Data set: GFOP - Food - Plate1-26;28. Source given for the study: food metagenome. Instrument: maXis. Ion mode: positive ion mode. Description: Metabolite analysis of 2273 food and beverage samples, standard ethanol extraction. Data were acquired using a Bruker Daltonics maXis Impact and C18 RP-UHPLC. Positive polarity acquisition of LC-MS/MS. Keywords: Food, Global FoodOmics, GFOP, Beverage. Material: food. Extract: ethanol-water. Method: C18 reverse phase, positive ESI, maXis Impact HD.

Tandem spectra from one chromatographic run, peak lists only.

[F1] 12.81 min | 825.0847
117.0913;3%  157.1239;1%  215.1679;2%  309.2829;3%  310.2847;2%  744.1825;2%  803.5547;2%  821.1995;2%  821.5490;4%  821.8873;4%  822.2246;4%  822.2822;1%  822.5624;7%  822.8975;15%  823.0902;2%  823.2353;17%  823.4818;2%  823.5632;12%  825.0831;100%

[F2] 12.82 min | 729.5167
725.4989;11%  725.7390;3%  725.8362;100%  725.9947;4%  726.1698;100%  726.5047;64%  726.8399;23%  727.1740;7%  727.4974;3%  729.5186;24%

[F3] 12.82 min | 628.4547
487.3286;4%  628.4607;100%

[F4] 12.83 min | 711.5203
115.0783;2%  117.0922;4%  157.1211;2%  186.1244;3%  309.2810;2%  339.2924;3%  361.2812;2%  643.5327;100%  644.5377;44%  645.5345;7%  708.0120;4%  708.1548;3%  708.4861;5%  708.8184;11%  709.1520;16%  709.4873;23%  709.8209;15%

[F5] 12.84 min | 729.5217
725.5027;9%  725.7413;3%  725.8367;100%  725.9868;5%  726.1696;98%  726.5046;64%  726.8383;21%  727.1743;8%  727.4949;4%  729.5167;27%

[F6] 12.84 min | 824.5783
99.0780;2%  117.0941;2%  118.0942;2%  157.1228;3%  175.1303;2%  204.9868;2%  309.2809;3%  725.8340;2%  774.5250;2%  821.2218;4%  821.5526;5%  821.8800;3%  822.0624;2%  822.1084;2%  822.2313;5%  822.5667;7%  822.6701;2%  822.8995;19%  824.5778;100%

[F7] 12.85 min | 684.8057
157.1225;9%  617.5219;35%  618.5138;13%  681.1368;9%  681.2125;7%  681.4597;18%  681.7094;34%  681.8143;8%  681.9525;20%  682.2084;25%  682.4600;7%  684.7991;100%

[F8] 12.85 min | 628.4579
487.3272;9%  487.8297;5%  628.4567;100%

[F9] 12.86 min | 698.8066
99.0811;3%  117.0925;4%  175.1337;3%  215.1651;4%  309.2838;13%  323.2982;4%  695.1349;6%  695.4800;23%  695.8120;28%  696.1421;13%  696.2105;5%  696.2570;3%  696.4728;16%  696.8112;5%  698.8062;100%

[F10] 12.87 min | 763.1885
115.0773;4%  117.0937;4%  157.1054;4%  309.2835;4%  725.4871;3%  725.7296;3%  725.8218;3%  743.9921;4%  744.4951;5%  744.8466;9%  745.1812;8%  748.0092;4%  759.1816;4%  759.5215;66%  759.8570;100%  760.1907;63%  760.5285;43%  760.8636;14%  761.0085;3%  761.1913;7%  761.5359;26%  763.1855;63%

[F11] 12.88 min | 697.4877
175.1363;10%  309.2801;35%  677.7039;9%  680.4651;11%  681.4529;11%  681.6973;9%  693.7983;11%  694.1392;34%  694.4792;76%  694.8048;67%  694.9977;20%  695.1448;35%  695.4788;91%  695.7123;16%  695.8130;100%  695.9561;16%

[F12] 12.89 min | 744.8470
117.0897;3%  175.1343;4%  233.1726;2%  273.1883;2%  389.2523;2%  438.2949;2%  447.2907;3%  496.3332;3%  505.3362;2%  554.3734;3%  725.4996;10%  725.7409;2%  725.8390;7%  725.9885;3%  726.1765;4%  726.4890;3%  742.5120;4%  742.8419;5%  743.0211;3%  743.1684;5%  743.2164;2%  744.8466;100%

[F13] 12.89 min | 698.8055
157.1231;5%  309.2802;10%  371.2386;4%  695.1286;8%  695.4718;24%  695.8135;39%  695.9639;3%  696.1480;28%  696.2067;9%  696.4789;14%  696.8119;8%  696.9645;4%  697.1362;4%  698.8059;100%

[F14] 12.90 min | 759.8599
117.0950;6%  157.1266;4%  186.1273;4%  233.1767;5%  309.2730;5%  438.2890;4%  734.8230;3%  735.4918;9%  756.1859;3%  756.5016;9%  756.5903;4%  756.8542;8%  756.9987;4%  757.1778;5%  757.5093;30%  757.6381;3%  757.7349;4%  757.8384;30%  758.0025;4%  758.1771;27%  758.2582;4%  759.8586;100%

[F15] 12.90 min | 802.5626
115.0761;3%  117.0900;2%  146.9815;3%  157.1224;7%  184.0758;3%  309.2776;3%  669.5546;3%  743.4691;3%  744.4974;4%  744.8399;4%  745.1807;9%  745.5214;4%  745.8595;3%  798.8801;5%  799.2095;5%  799.5050;4%  799.8885;2%  800.0594;2%  800.2112;4%  800.5473;4%  800.8737;6%  802.5641;100%

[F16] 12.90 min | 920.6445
99.0819;3%  157.1232;6%  309.2780;3%  916.9403;3%  917.6393;5%  918.1533;5%  918.6125;4%  918.6644;4%  920.6423;100%

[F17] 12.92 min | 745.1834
117.0924;3%  186.1263;2%  233.1765;2%  313.2010;2%  371.2446;2%  438.2857;2%  447.2977;4%  467.3112;2%  467.8126;2%  496.3323;2%  505.3373;3%  612.4226;2%  699.4749;2%  725.4957;5%  725.8275;4%  726.1646;3%  742.5283;3%  742.8357;4%  743.0272;2%  743.1783;3%  743.5001;8%  745.1834;100%

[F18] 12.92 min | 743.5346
117.0923;43%  157.1234;31%  175.1348;35%  186.1263;40%  380.2482;33%  389.2559;38%  438.2915;40%  447.3004;56%  467.3125;30%  505.3273;32%  525.8589;33%  725.4926;52%  725.7356;33%  725.9779;30%  726.1702;30%  739.8486;41%  739.9941;62%  740.1743;86%  740.2520;65%  740.4977;100%  740.7355;33%  740.8412;42%

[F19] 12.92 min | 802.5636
157.1244;5%  184.0755;6%  309.2827;4%  619.4579;3%  743.4781;2%  744.5108;3%  744.8483;6%  745.1844;8%  745.5209;5%  776.8570;3%  777.1892;4%  777.5266;3%  778.2018;3%  798.8688;5%  799.2078;2%  799.5317;4%  799.8760;2%  800.2060;4%  800.5320;2%  800.5942;3%  800.8769;7%  802.5645;100%

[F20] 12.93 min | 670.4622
666.9403;8%  667.1172;4%  667.1954;7%  667.4058;15%  667.4565;12%  667.6950;6%  668.1220;5%  670.4583;100%

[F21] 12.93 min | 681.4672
157.1235;14%  309.2816;39%  678.4650;9%  678.9792;11%  679.1461;11%  679.4704;65%  679.6368;10%  679.7933;51%  681.4730;100%

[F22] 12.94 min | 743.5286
117.0929;66%  175.1355;48%  233.1774;38%  409.2700;56%  447.2955;41%  467.3181;52%  496.3343;40%  505.3346;45%  554.3774;37%  621.4343;39%  679.4637;43%  725.4923;69%  737.5050;41%  739.7403;48%  739.8393;40%  739.9949;58%  740.1782;59%  740.2505;78%  740.5065;100%  740.7482;52%  740.8351;39%  740.9925;35%

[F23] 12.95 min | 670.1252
157.1224;4%  309.2773;6%  666.6827;6%  666.7752;6%  666.9523;13%  667.1088;5%  667.1938;11%  667.4145;8%  667.4475;8%  667.7039;4%  667.7971;4%  668.1335;5%  668.4082;9%  670.1255;100%

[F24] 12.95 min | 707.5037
309.2813;3%  643.5353;8%  684.1418;6%  684.4644;9%  684.7969;6%  685.1313;5%  692.4607;3%  692.7012;6%  692.9734;4%  693.2094;7%  703.7201;13%  703.9722;42%  704.2180;33%  704.4717;28%  704.7170;4%  704.8094;13%  704.9725;8%  705.1441;18%  705.4752;16%  705.5907;3%  705.8085;14%  707.5017;100%

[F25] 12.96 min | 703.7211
117.0928;8%  157.1053;7%  313.2014;7%  447.2947;8%  680.8005;6%  681.1312;9%  684.1266;8%  684.8003;11%  685.1331;8%  699.8075;7%  700.1389;14%  700.2135;13%  700.4180;8%  700.4837;15%  700.8160;24%  701.1484;22%  701.5037;27%  701.8190;7%  701.9967;20%  702.1545;10%  703.7214;100%

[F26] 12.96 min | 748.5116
744.8477;63%  745.1821;100%  745.5167;84%  745.8516;41%  746.1852;14%  746.5204;6%  746.8486;2%  748.5128;11%

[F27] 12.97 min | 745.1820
117.0916;3%  175.1326;1%  351.2325;1%  371.2391;2%  389.2516;2%  409.2687;3%  438.2890;2%  447.2976;2%  467.3137;2%  467.8094;1%  496.3352;2%  525.3575;1%  554.3724;2%  583.3940;1%  679.4646;1%  737.5032;2%  742.5158;1%  742.8291;6%  743.0143;1%  743.1666;5%  743.4986;7%  745.1818;100%

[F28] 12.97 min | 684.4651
157.1250;5%  309.2784;8%  371.2432;4%  680.8022;32%  681.1362;66%  681.4670;85%  681.5862;4%  681.7068;33%  681.8068;29%  681.9567;27%  682.1392;11%  682.2026;18%  682.4628;9%  682.6951;4%  684.4626;100%

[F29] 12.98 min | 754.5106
87.0427;2%  175.1366;3%  313.2030;2%  409.2719;2%  417.2519;2%  481.3056;2%  510.3351;2%  679.4658;2%  733.4985;2%  734.1682;2%  738.8428;2%  750.7437;3%  751.0051;7%  751.1682;2%  751.2496;11%  751.5007;9%  751.7530;4%  752.0002;3%  752.1754;3%  752.5328;3%  752.8506;2%  754.5130;100%

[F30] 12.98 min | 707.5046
115.0767;5%  613.4832;4%  643.5240;5%  681.1418;4%  684.1317;8%  684.4659;10%  684.7963;4%  692.9689;6%  703.4658;8%  703.7134;22%  703.8126;5%  703.9724;45%  704.1393;8%  704.2202;42%  704.4699;24%  704.7189;7%  704.8081;21%  704.9807;7%  705.1378;13%  705.4780;16%  705.8123;13%  707.5025;100%
